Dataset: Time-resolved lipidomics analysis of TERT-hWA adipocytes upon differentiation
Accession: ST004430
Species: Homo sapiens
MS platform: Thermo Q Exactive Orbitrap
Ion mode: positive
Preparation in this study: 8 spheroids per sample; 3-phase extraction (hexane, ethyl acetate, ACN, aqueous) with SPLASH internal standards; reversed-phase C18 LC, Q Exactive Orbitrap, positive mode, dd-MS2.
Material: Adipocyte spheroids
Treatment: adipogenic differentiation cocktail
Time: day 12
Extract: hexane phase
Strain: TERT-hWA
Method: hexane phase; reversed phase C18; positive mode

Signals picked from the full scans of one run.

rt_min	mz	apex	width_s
10.47	545.458	5.0e4	57
10.47	560.423	4.8e4	49
10.47	414.313	4.7e4	49
10.52	311.257	3.1e5	14
10.52	547.472	2.6e5	11
10.52	533.453	7.2e4	25
10.52	567.439	6.0e4	11
10.52	328.082	5.4e4	293
10.52	780.635	4.9e4	11
10.52	651.868	4.8e4	202
10.52	709.826	3.8e4	183
10.56	585.449	1.3e5	14
10.56	604.382	1.1e5	11
10.56	521.457	7.0e4	19
10.56	314.196	6.1e4	293
10.56	776.489	6.0e4	11
10.56	285.242	5.9e4	30
10.56	511.473	4.9e4	24
10.56	748.457	4.7e4	11
10.61	446.888	8.0e4	669
10.61	251.164	6.4e4	129
10.61	284.267	5.4e4	299
10.61	563.371	3.5e4	98
10.66	607.391	3.7e5	14
10.66	821.410	2.9e5	14
10.66	743.391	2.1e5	14
10.66	796.563	2.0e5	14
10.66	796.527	1.5e5	14
10.66	495.218	1.4e5	8
10.66	707.492	1.3e5	14
10.66	811.383	1.2e5	11
10.66	749.539	1.1e5	19
10.66	974.808	1.1e5	16
10.66	957.383	9.5e4	11
10.66	648.429	9.1e4	14
10.66	283.226	7.4e4	38
10.66	572.488	7.0e4	22
10.66	268.176	5.7e4	230
10.66	731.490	5.6e4	16
10.66	462.147	5.0e4	168
